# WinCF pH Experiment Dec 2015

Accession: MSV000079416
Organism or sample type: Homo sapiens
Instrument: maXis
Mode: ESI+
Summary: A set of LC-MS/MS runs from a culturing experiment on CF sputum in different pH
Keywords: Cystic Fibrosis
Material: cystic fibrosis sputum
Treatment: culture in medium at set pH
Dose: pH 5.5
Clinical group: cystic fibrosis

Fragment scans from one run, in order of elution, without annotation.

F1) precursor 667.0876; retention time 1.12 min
big peaks, > 40 %: m/z 622.0309
mid-size peaks, 10–40 %: m/z 313.2049; 158.9653; 472.8629; 418.1732; 623.0328; 295.1845; 421.9052; 622.1624; 623.7651; 122.0552; 372.2393; 621.9096
small peaks, ≤ 10 %: m/z 441.2897; 300.1887; 384.0720; 555.0543; 570.9641

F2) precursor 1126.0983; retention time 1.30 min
big peaks, > 40 %: m/z 205.0953
mid-size peaks, 10–40 %: m/z 188.0677; 115.0561; 922.0304; 1069.6991; 161.0195; 189.0761; 221.1162; 348.1937; 207.7591; 208.1117
small peaks, ≤ 10 %: m/z 204.2497; 332.1177; 206.0920; 900.2105; 943.9975; 363.1669; 818.8044

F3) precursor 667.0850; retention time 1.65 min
big peaks, > 40 %: m/z 622.0328
mid-size peaks, 10–40 %: m/z 623.0443; 489.1552; 623.0153; 142.9392; 477.0913; 439.1791; 386.2723; 424.8461
small peaks, ≤ 10 %: m/z 581.9654; 198.0752; 624.0181; 484.8253; 481.9101; 630.2060; 329.1969; 352.1704; 623.2040

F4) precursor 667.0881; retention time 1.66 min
big peaks, > 40 %: m/z 622.0295
mid-size peaks, 10–40 %: m/z 138.0595; 227.0228; 378.0763; 340.0183; 204.0849; 355.2248; 514.2395; 623.0339
small peaks, ≤ 10 %: m/z 362.9320; 582.0037; 417.8276; 359.2414; 301.0261; 417.9942; 549.8817; 361.2827; 255.9334

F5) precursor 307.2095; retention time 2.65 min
big peaks, > 40 %: m/z 121.0130; 171.0121
mid-size peaks, 10–40 %: m/z 153.0013; 205.0131; 139.0001; 104.9797; 138.0042; 156.0165; 123.0114; 207.0834; 122.0132; 157.9993; 156.9665; 197.0944; 103.0012; 181.0232; 182.9890; 228.9860

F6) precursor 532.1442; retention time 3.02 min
big peaks, > 40 %: m/z 112.0509
mid-size peaks, 10–40 %: m/z 207.0763; 143.0150; 189.0902
small peaks, ≤ 10 %: m/z 145.0588; 204.0934; 181.0580; 424.5142; 394.0667; 164.9251; 256.9872; 286.1390; 398.0387; 380.0125; 384.9529; 403.1355; 233.1530; 173.0569

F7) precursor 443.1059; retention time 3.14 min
big peaks, > 40 %: m/z 152.0553; 136.0624
mid-size peaks, 10–40 %: m/z 216.0861; 127.0506; 161.0580; 153.0581; 227.1112; 129.1032
small peaks, ≤ 10 %: m/z 112.0539; 187.1048; 204.0834; 216.9064; 172.0829; 342.9793; 156.0761; 226.1551; 217.0798; 397.4797

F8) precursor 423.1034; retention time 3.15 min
big peaks, > 40 %: m/z 136.0612; 112.0513; 216.0886
mid-size peaks, 10–40 %: m/z 129.1005; 349.6955; 189.0838; 155.0836; 349.1910; 110.0728; 262.0631; 147.1093; 217.0889; 171.0751; 145.0622; 414.2398; 285.1429; 261.1545; 354.1361

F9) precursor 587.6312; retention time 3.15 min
big peaks, > 40 %: m/z 152.0565; 136.0611; 112.0509; 216.0858
mid-size peaks, 10–40 %: m/z 189.0837; 492.0604; 153.0563; 126.0629; 207.0720; 161.0571; 127.0880; 232.0818; 412.1050; 305.0524; 113.0584; 582.2820; 478.1818; 242.1084

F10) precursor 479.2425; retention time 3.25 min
big peaks, > 40 %: m/z 286.1374; 383.1917; 116.0700; 251.1110
mid-size peaks, 10–40 %: m/z 440.2109; 171.0745; 336.6718; 337.1730; 268.1296; 422.2115; 211.1030; 133.0603; 393.1967; 384.1972; 381.2040; 155.0807; 203.1006; 173.0916

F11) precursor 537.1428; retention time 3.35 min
big peaks, > 40 %: m/z 223.0266; 205.0157; 241.0367; 371.0793
mid-size peaks, 10–40 %: m/z 224.0273; 389.0942; 206.0190; 225.0288; 242.0387; 372.0817
small peaks, ≤ 10 %: m/z 355.0981; 371.1303; 171.0725; 161.0245; 533.9534; 115.0859; 332.0850; 155.0793

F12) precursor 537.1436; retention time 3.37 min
big peaks, > 40 %: m/z 223.0271; 371.0785; 205.0160; 241.0364
mid-size peaks, 10–40 %: m/z 372.0817; 206.0196; 224.0289
small peaks, ≤ 10 %: m/z 242.0401; 355.0997; 225.0278; 391.1208; 389.0897; 356.1089; 390.0919; 259.0468; 161.0278; 373.0745; 231.0930

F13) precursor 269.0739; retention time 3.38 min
big peaks, > 40 %: m/z 223.0261; 107.0499; 205.0161; 241.0365
mid-size peaks, 10–40 %: m/z 121.0639; 186.0443; 195.0468; 108.0525; 132.9951; 211.0359; 149.0577; 215.0579; 122.0712; 161.0270; 207.0491; 259.0436; 224.0323; 247.0494

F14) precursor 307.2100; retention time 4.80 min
big peaks, > 40 %: m/z 121.0131; 137.0080; 122.0158; 155.0153
mid-size peaks, 10–40 %: m/z 171.0134; 153.0006; 122.9946; 209.0934; 157.0983; 193.0710; 101.0595; 138.0061; 262.1337; 179.1291; 216.1369; 172.0410; 139.0210; 220.0738

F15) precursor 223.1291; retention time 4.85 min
big peaks, > 40 %: m/z 179.0586
mid-size peaks, 10–40 %: m/z 207.0517; 179.0918; 118.9976; 139.0116; 171.0828; 132.9663; 151.0386; 152.0470; 153.0432; 159.0578; 170.0532; 176.9329; 149.0977; 171.0569
small peaks, ≤ 10 %: m/z 118.9369; 190.0857; 107.0508

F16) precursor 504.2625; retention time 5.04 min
big peaks, > 40 %: m/z 504.2637
mid-size peaks, 10–40 %: m/z 277.1852
small peaks, ≤ 10 %: m/z 297.1956; 171.0540; 200.1281; 217.0875; 486.2585; 223.1572; 109.0800; 294.1670; 224.1055; 278.1978; 262.8484; 375.3323; 422.2514; 107.0878; 160.0545; 319.2420

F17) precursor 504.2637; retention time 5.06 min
big peaks, > 40 %: m/z 504.2630
mid-size peaks, 10–40 %: m/z 486.2542; 177.1629; 113.0646; 145.0405; 359.2184; 306.1555; 164.9187; 361.1538; 204.9261; 254.0697; 435.1924; 215.0889; 337.0991; 392.0838; 343.0046; 244.2020; 277.1890

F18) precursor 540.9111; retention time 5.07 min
big peaks, > 40 %: m/z 354.9466; 381.0263; 352.9472
mid-size peaks, 10–40 %: m/z 379.0315; 353.9501; 540.9120; 210.0645; 152.9992; 395.4779; 380.0360; 289.1596; 444.9297; 291.2253; 401.9185; 446.9279; 433.9533; 153.0214; 424.4709

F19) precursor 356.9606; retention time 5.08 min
big peaks, > 40 %: m/z 168.9942
mid-size peaks, 10–40 %: m/z 105.0337; 195.0809; 169.9965; 106.0368; 170.9924; 120.0220; 258.1612; 261.0181; 163.0742; 113.0076; 140.1461
small peaks, ≤ 10 %: m/z 170.0418; 198.2150; 295.2424; 207.0919; 270.1439; 107.0900

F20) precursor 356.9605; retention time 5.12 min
big peaks, > 40 %: m/z 168.9947; 120.0183; 105.0344
mid-size peaks, 10–40 %: m/z 195.0779; 169.9959; 130.9818; 237.1278; 269.1449; 191.1478; 143.9939; 334.3055; 138.0278; 291.9178; 113.0033; 141.0653; 187.9648; 271.1576; 121.0294

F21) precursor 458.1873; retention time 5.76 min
big peaks, > 40 %: m/z 337.2045; 319.1939
mid-size peaks, 10–40 %: m/z 338.2090; 320.1966; 119.0842; 355.2156
small peaks, ≤ 10 %: m/z 172.9417; 136.9276; 187.1508; 244.2588; 149.0613; 303.2373; 267.1624; 202.1186; 207.1376; 255.1182; 180.1495; 320.2519

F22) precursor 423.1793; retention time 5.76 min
big peaks, > 40 %: m/z 142.9366
mid-size peaks, 10–40 %: m/z 332.2260; 111.0969; 160.9462; 133.0491; 313.2023; 109.0676; 281.2970; 295.1876; 181.0819; 135.1159; 144.9328; 133.0672; 381.1862; 341.0856; 264.8992; 132.1058; 331.2340

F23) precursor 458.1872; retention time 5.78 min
big peaks, > 40 %: m/z 337.2037; 319.1915
mid-size peaks, 10–40 %: m/z 338.2076; 119.0854
small peaks, ≤ 10 %: m/z 355.2144; 282.2782; 135.0859; 339.2232; 116.0690; 237.1830; 172.1167; 264.0943; 153.0929; 455.2754; 278.1187; 283.1339; 186.1298; 322.2652

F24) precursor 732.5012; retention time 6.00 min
big peaks, > 40 %: m/z 318.2974
mid-size peaks, 10–40 %: m/z 300.2873; 317.3145; 337.1176; 320.3102; 133.0902; 437.1882; 663.3118; 282.2982; 377.1683; 391.2933; 173.1196; 319.3058; 111.0677; 282.2748; 303.1578; 386.3073; 654.0315

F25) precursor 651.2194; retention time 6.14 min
big peaks, > 40 %: m/z 337.1039
mid-size peaks, 10–40 %: m/z 338.1076; 437.1931
small peaks, ≤ 10 %: m/z 268.8255; 339.1574; 305.7177; 440.9638; 238.9928; 562.2098; 184.0743; 337.2016; 536.1974; 397.1269; 201.0744; 335.1616; 336.2277; 339.0695; 410.4164

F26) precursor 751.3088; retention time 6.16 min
big peaks, > 40 %: m/z 437.1922; 337.1033
mid-size peaks, 10–40 %: m/z 438.1945
small peaks, ≤ 10 %: m/z 337.1607; 338.1063; 339.1156; 439.1905; 437.0982; 437.2917; 438.9955; 435.1926; 439.2287; 425.4278; 164.9158; 442.6768; 129.0531; 374.9554; 679.2004

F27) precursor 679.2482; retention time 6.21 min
big peaks, > 40 %: m/z 365.1332
mid-size peaks, 10–40 %: m/z 337.1088; 677.3729; 428.4716; 366.1385; 338.1081; 184.0689; 336.2348; 314.8851; 147.0730; 365.0937; 345.1214; 595.0144; 329.9510; 163.0666; 170.9867; 317.2105; 191.0435

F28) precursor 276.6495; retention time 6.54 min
big peaks, > 40 %: m/z 149.0213
mid-size peaks, 10–40 %: m/z 254.0601; 216.9997; 192.9533; 193.1206; 167.0582; 229.0939; 212.0153; 264.0681; 133.0786; 224.9724; 91.0490; 154.9331; 157.0609; 160.9839; 244.1305; 229.1932
small peaks, ≤ 10 %: m/z 236.0493

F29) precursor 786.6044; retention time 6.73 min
big peaks, > 40 %: m/z 184.0733
mid-size peaks, 10–40 %: m/z 422.7504; 104.1097; 211.1134; 186.0782; 365.1510; 467.1563; 486.3801; 340.2858; 443.2040; 365.1371; 542.0406; 546.3581; 372.2197; 532.3007; 739.1833; 204.0848; 543.0779

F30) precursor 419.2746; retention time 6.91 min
big peaks, > 40 %: m/z 419.2770
mid-size peaks, 10–40 %: m/z 293.1360; 184.0686; 286.1788; 121.0599; 121.1036; 175.1024; 143.1196; 180.9560; 321.2271; 197.9881; 220.0529; 237.9670; 285.1070; 156.1404; 184.9813; 186.0834; 273.2925

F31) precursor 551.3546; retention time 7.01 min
big peaks, > 40 %: m/z 551.3541
mid-size peaks, 10–40 %: m/z 184.0747; 367.3201; 301.1381; 271.3179; 270.3132; 149.0166
small peaks, ≤ 10 %: m/z 124.0838; 150.0336; 341.3041; 104.1116; 272.3163; 123.9643; 165.0908; 205.0940; 507.1812; 315.2129; 275.1163

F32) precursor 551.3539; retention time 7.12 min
big peaks, > 40 %: m/z 551.3532
mid-size peaks, 10–40 %: m/z 184.0710; 453.2499; 185.0771
small peaks, ≤ 10 %: m/z 93.0784; 433.2456; 228.1172; 198.9881; 132.1058; 424.4729; 178.1168; 323.1900; 524.4093; 133.0878; 356.1918; 260.9634; 442.4927; 225.1604

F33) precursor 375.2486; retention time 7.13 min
big peaks, > 40 %: m/z 375.2479
mid-size peaks, 10–40 %: m/z 359.3293; 145.0741; 140.0848; 184.0769; 123.0166; 146.9910; 250.9583; 173.1483; 146.0622; 202.9815; 264.2654; 116.0004; 373.2252; 159.0353; 324.2308; 338.2681; 133.0993

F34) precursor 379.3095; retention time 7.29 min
big peaks, > 40 %: m/z 379.3102
mid-size peaks, 10–40 %: m/z 264.2653; 162.9472; 313.2079; 227.1124; 357.2279; 182.0792; 359.0563; 116.9980; 204.1698; 322.2328; 105.0712; 336.3585; 376.3153; 118.9173; 181.1220; 261.1046; 293.1009

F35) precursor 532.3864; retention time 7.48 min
big peaks, > 40 %: m/z 532.3916
mid-size peaks, 10–40 %: m/z 184.0699; 474.3048; 348.9504; 473.2935; 154.1325; 104.1096; 381.7181; 260.1259; 305.1824; 201.0940; 474.2076; 515.4072; 171.0802; 336.2419; 477.1385; 321.2024; 475.2963

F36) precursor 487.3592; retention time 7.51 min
big peaks, > 40 %: m/z 487.3616
mid-size peaks, 10–40 %: m/z 184.0714; 256.8371; 373.0061; 139.1476; 96.0922; 151.0434
small peaks, ≤ 10 %: m/z 235.0903; 199.1507; 388.1612; 165.0525; 120.9856; 131.0546; 284.0508; 159.1104; 318.1688; 342.1877; 427.3691

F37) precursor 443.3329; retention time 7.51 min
big peaks, > 40 %: m/z 443.3332
mid-size peaks, 10–40 %: m/z 341.1763
small peaks, ≤ 10 %: m/z 359.1839; 123.1202; 423.3267; 218.0641; 280.8536; 286.3034; 387.2883; 95.0894; 397.3246; 195.0815; 163.1147; 219.2134; 323.2292; 362.2956; 362.3221; 258.2727

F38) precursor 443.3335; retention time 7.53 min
big peaks, > 40 %: m/z 443.3328
mid-size peaks, 10–40 %: m/z 364.2985
small peaks, ≤ 10 %: m/z 424.3111; 168.0850; 142.0467; 111.0445; 281.1534; 321.2186; 161.0495; 185.1533; 137.0987; 227.0555; 265.2777; 426.3218; 254.1869; 297.2574; 176.9857; 170.8566

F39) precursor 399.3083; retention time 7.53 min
big peaks, > 40 %: m/z 399.3073
mid-size peaks, 10–40 %: m/z 175.0017; 133.0992; 201.0770; 105.0712; 114.0920; 124.0860; 157.1007; 177.1629; 112.0880; 160.0093; 190.9911; 359.1963; 113.0984; 258.1002; 306.0963; 123.1202; 140.0330

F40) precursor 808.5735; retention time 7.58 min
big peaks, > 40 %: m/z 184.0731
mid-size peaks, 10–40 %: m/z 313.2854; 254.1047; 506.3356; 330.1242; 504.3112; 690.4877; 317.1431; 754.5630; 773.5475; 549.4384; 159.0277; 805.5131; 339.2450; 481.1942; 196.8682; 293.2916; 149.1293

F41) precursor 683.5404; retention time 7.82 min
big peaks, > 40 %: m/z 353.2673
mid-size peaks, 10–40 %: m/z 354.2657; 133.0855; 540.5881
small peaks, ≤ 10 %: m/z 567.8846; 353.1892; 405.3173; 295.1909; 286.3035; 520.4244; 345.8492; 205.1055; 336.2856; 377.2260; 562.4592; 639.3960; 358.6647; 426.3096

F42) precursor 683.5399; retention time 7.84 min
big peaks, > 40 %: m/z 353.2646
mid-size peaks, 10–40 %: m/z 354.2693; 350.2923
small peaks, ≤ 10 %: m/z 351.2443; 264.2749; 355.2855; 395.2825; 405.0890; 350.2696; 612.2838; 180.0800; 206.9572; 413.2640; 321.2129; 255.1958; 147.0657; 350.0726; 219.1692

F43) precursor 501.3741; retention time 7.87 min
big peaks, > 40 %: m/z 501.3750; 271.1869
mid-size peaks, 10–40 %: m/z 254.2798; 215.1238; 498.4500; 184.0726; 215.1446; 141.1337; 404.1134; 238.2616; 455.2792; 235.1725; 215.0538; 272.2913; 160.0596; 276.9924; 213.0325; 465.2888

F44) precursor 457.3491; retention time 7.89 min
big peaks, > 40 %: m/z 457.3481
mid-size peaks, 10–40 %: m/z 382.3403; 378.3167; 189.0325; 438.3340
small peaks, ≤ 10 %: m/z 342.2982; 202.0819; 133.1085; 155.0792; 107.9660; 383.3481; 268.3139; 313.2256; 382.3709; 125.0356; 273.7235; 452.4165; 392.3318

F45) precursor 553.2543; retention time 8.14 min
big peaks, > 40 %: m/z 553.2552
small peaks, ≤ 10 %: m/z 272.0880; 268.3008; 412.3109; 282.1277; 255.2117; 110.1060; 216.0637; 337.1948; 369.2205; 293.2404; 264.2686; 272.1699; 535.3732; 190.1240; 273.0988; 301.1386; 428.2244

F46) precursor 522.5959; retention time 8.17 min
big peaks, > 40 %: m/z 522.5964
mid-size peaks, 10–40 %: m/z 383.3427; 371.2844; 339.2868; 195.2093; 285.2852; 357.0815; 321.2879; 149.0734; 155.0148; 157.0410; 126.1272; 135.1189; 366.3709; 264.2612; 477.1516; 519.3592; 280.2676

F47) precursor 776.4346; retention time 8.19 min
big peaks, > 40 %: m/z 204.0854; 184.0720; 536.5026; 366.1399
mid-size peaks, 10–40 %: m/z 772.6163; 537.5087; 186.0714; 512.1869; 513.2043; 126.0557; 536.5559; 554.5096; 265.1580; 138.0505; 446.7345; 518.4866; 456.7268; 548.8652

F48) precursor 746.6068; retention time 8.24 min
big peaks, > 40 %: m/z 184.0725
mid-size peaks, 10–40 %: m/z 185.0737; 454.2873; 377.0330; 186.0889
small peaks, ≤ 10 %: m/z 441.2974; 286.3135; 578.4117; 133.0924; 356.1280; 161.9768; 224.8830; 259.1489; 469.1562; 610.5193; 607.5513; 247.2059; 427.7433

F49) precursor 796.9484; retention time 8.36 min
big peaks, > 40 %: m/z 204.0865; 366.1391; 620.5991; 782.6511
mid-size peaks, 10–40 %: m/z 184.0720; 783.6515; 536.5044; 621.5975; 512.2108; 168.0671; 602.5900; 205.0931; 367.1458; 186.0746; 350.1467; 794.5340
small peaks, ≤ 10 %: m/z 126.0549; 198.8704

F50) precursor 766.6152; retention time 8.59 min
big peaks, > 40 %: m/z 221.1752; 250.1759; 266.1715
mid-size peaks, 10–40 %: m/z 623.4966; 222.1785; 362.2972; 184.0722; 381.2959; 408.3078; 407.3182; 177.0921; 220.1642; 407.2870; 624.5054; 406.3118; 407.3017; 423.3321; 294.1631

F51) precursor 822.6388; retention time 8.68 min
big peaks, > 40 %: m/z 822.6443; 184.0725
mid-size peaks, 10–40 %: m/z 205.0855; 186.0768; 204.0859; 797.5380; 465.3147; 190.8895; 381.2933; 510.3739; 628.6077; 615.0171; 398.0898; 138.0523; 249.1758; 302.2273; 400.7437; 422.2681

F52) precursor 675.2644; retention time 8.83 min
big peaks, > 40 %: m/z 184.0719
mid-size peaks, 10–40 %: m/z 173.1379; 264.2655; 286.1085; 377.2532; 506.0673; 225.2261; 211.0960; 271.2166; 289.0752; 315.2167; 363.2802; 673.4515; 111.0802; 353.2416; 230.1363; 273.1253; 536.4703

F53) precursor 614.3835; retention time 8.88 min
big peaks, > 40 %: m/z 204.0850; 520.5107; 186.0742; 126.0533
mid-size peaks, 10–40 %: m/z 521.5131; 264.2701; 502.4929; 144.0666; 265.2689; 522.5154; 343.2145; 481.3860; 256.2576; 121.9277; 205.0860; 611.3301; 168.0593; 310.9955

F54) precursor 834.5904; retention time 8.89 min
big peaks, > 40 %: m/z 492.4762
mid-size peaks, 10–40 %: m/z 670.6259; 184.0717; 264.2684; 671.6421; 236.2347; 493.4754; 474.4625; 652.6195; 370.3690; 495.4731; 204.0847; 654.6306; 300.2916; 597.3584; 376.3153
small peaks, ≤ 10 %: m/z 405.3092; 520.5240

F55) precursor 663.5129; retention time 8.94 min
big peaks, > 40 %: m/z 522.4897; 523.4961; 524.4995; 264.2643
mid-size peaks, 10–40 %: m/z 184.0698; 525.5042; 104.1117; 365.2265; 95.0856; 661.4057; 312.3186; 520.5106; 251.1441; 371.2844; 276.1462; 521.1957; 116.0882; 243.2339

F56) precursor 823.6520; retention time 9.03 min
big peaks, > 40 %: m/z 423.3203; 184.0721
mid-size peaks, 10–40 %: m/z 424.3206; 441.3305; 174.1516
small peaks, ≤ 10 %: m/z 425.3306; 823.6398; 442.3438; 124.9957; 356.0681; 428.0848; 646.6146; 340.7957; 423.1404; 292.1149; 204.0881; 251.1158; 421.3007

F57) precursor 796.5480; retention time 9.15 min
big peaks, > 40 %: m/z 184.0722
mid-size peaks, 10–40 %: m/z 602.5830; 739.4572; 264.2617; 252.2730; 185.0747; 735.5410; 782.6395; 613.4855; 129.0731; 737.4694; 166.0884; 104.1092; 579.2579; 500.3410; 794.6060; 640.5018; 449.3853

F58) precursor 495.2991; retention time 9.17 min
big peaks, > 40 %: m/z 495.3012
mid-size peaks, 10–40 %: m/z 109.0987; 254.2440; 155.0087; 277.1810; 492.4504; 96.9261; 254.0348
small peaks, ≤ 10 %: m/z 284.3055; 477.8333; 361.2784; 126.0758; 407.4049; 493.3997; 300.7946; 408.3203; 240.2357; 439.8577

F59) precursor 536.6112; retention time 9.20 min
big peaks, > 40 %: m/z 138.0543; 264.2683; 536.6078; 495.2978
mid-size peaks, 10–40 %: m/z 126.0564; 144.0661; 265.2695; 252.2633; 168.0677; 496.3048; 124.0861; 534.3773; 367.3762; 321.9796; 133.0809; 533.4116; 497.3054; 253.2689

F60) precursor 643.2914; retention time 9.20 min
big peaks, > 40 %: m/z 643.2899
mid-size peaks, 10–40 %: m/z 184.0742; 264.2652; 477.3138; 254.1047; 343.3104; 317.1254; 213.0994; 277.2076; 335.1165; 173.1300; 576.5527; 287.3405; 337.0882; 347.2274; 109.0323; 170.0780; 204.0868

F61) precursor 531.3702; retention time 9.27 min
big peaks, > 40 %: m/z 264.2659; 265.2686; 126.0559; 138.0547
mid-size peaks, 10–40 %: m/z 168.0635; 204.0836; 186.0773; 282.2778; 144.0627; 252.2654; 165.1113; 520.5034; 204.1244; 268.3008; 528.5277; 139.0163; 414.2665; 139.0984

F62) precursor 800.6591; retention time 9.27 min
big peaks, > 40 %: m/z 413.2648
mid-size peaks, 10–40 %: m/z 184.0721; 414.2667; 602.5800; 264.2664; 620.5956; 603.5919
small peaks, ≤ 10 %: m/z 149.0208; 265.2678; 782.6497; 185.0707; 604.6008; 621.6053; 97.0279; 391.2902; 590.5837; 301.1410; 469.3457

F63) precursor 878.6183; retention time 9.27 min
big peaks, > 40 %: m/z 536.5037; 537.5013; 518.4888
mid-size peaks, 10–40 %: m/z 264.2645; 519.4979; 698.5552; 699.5634; 520.4965; 506.4877; 538.5125; 556.5312; 413.2726; 282.2730; 265.2678; 416.2885; 622.3106; 491.3245; 451.3696

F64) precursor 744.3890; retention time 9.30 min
big peaks, > 40 %: m/z 124.0866; 184.0720
mid-size peaks, 10–40 %: m/z 125.0821; 600.5085
small peaks, ≤ 10 %: m/z 599.4977; 742.5492; 133.0809; 185.0720; 682.4962; 375.3239; 125.1356; 123.0906; 601.5041; 126.0997; 144.0677; 609.7091; 145.0932; 155.1435

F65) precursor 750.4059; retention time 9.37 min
big peaks, > 40 %: m/z 184.0721; 709.3784
mid-size peaks, 10–40 %: m/z 711.3788; 413.2682; 710.3789; 712.3793; 185.0784
small peaks, ≤ 10 %: m/z 377.3226; 748.6097; 238.1697; 747.6097; 93.0708; 184.1153; 135.0835; 55.0451; 119.0865; 284.2152; 285.2349

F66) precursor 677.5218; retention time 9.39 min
big peaks, > 40 %: m/z 536.5021; 538.5167
mid-size peaks, 10–40 %: m/z 537.5096; 539.5195; 184.0720; 124.0883; 338.3371
small peaks, ≤ 10 %: m/z 321.3074; 206.0576; 312.2871; 523.3629; 610.3625; 335.2513; 140.0684; 151.1461; 375.2481; 164.0174; 167.0404

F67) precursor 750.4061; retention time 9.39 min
big peaks, > 40 %: m/z 709.3818; 184.0720; 710.3815
mid-size peaks, 10–40 %: m/z 711.3772; 712.3808; 438.5000; 185.0714; 413.2675; 747.6199; 385.2849; 431.1811; 361.2837; 199.0975
small peaks, ≤ 10 %: m/z 104.1036; 127.0868; 520.4881; 617.4948; 693.3601

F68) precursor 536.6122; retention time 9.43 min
big peaks, > 40 %: m/z 536.6102
mid-size peaks, 10–40 %: m/z 533.3848; 268.2622; 475.4096; 138.0531
small peaks, ≤ 10 %: m/z 534.4044; 294.2967; 132.1015; 397.3697; 534.5318; 282.2806; 111.1184; 265.2726; 149.0686; 171.0697; 168.0644; 95.0855; 121.0665

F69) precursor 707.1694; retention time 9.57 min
big peaks, > 40 %: m/z 707.1650; 705.4567
mid-size peaks, 10–40 %: m/z 372.0988; 255.2086; 431.1118; 431.0836; 432.0848; 294.0411; 294.9451; 355.0659; 373.0869; 233.1710; 374.1065; 564.5451; 592.5160; 524.5231; 357.0624; 705.5787

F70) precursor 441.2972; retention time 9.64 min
big peaks, > 40 %: m/z 438.5000; 439.5060
mid-size peaks, 10–40 %: m/z 175.0555; 242.2800; 111.1180; 193.1955; 359.1886; 399.3207; 177.0970; 171.0012; 135.1137; 305.9923; 169.1565; 335.1750; 154.1351; 394.2403; 405.3657; 139.0727

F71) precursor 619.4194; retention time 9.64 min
big peaks, > 40 %: m/z 619.4213; 617.5131
mid-size peaks, 10–40 %: m/z 559.3893; 560.3929; 561.4432; 562.4594; 501.4203; 499.3752; 540.0128; 559.4362; 558.8588; 306.2880; 227.1786; 498.7290; 179.1053; 209.1137; 440.3587; 223.0714

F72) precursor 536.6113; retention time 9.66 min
big peaks, > 40 %: m/z 536.6111
mid-size peaks, 10–40 %: m/z 475.4106; 534.4106; 533.3730; 282.2798; 474.3675; 264.2634; 415.3989; 476.4072
small peaks, ≤ 10 %: m/z 270.3138; 474.4027; 252.2632; 474.6799; 289.1700; 493.3716; 534.4908; 177.1128; 237.1156

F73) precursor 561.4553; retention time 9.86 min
big peaks, > 40 %: m/z 561.4529; 501.3928
mid-size peaks, 10–40 %: m/z 559.4350; 520.4343; 296.2929; 559.3835; 137.1358; 194.2105; 251.1533; 503.4050; 179.1741; 149.0199; 502.3911; 132.1011; 144.1130; 123.0959; 173.1298; 441.4014

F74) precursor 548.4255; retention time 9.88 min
big peaks, > 40 %: m/z 548.4246; 282.2755; 487.3729; 489.3870; 283.2769; 267.1550
mid-size peaks, 10–40 %: m/z 490.3939; 363.1653; 124.0883; 186.0835; 254.2473; 335.2220; 193.1180; 419.2343; 350.2625; 419.1732; 293.1384; 310.3087
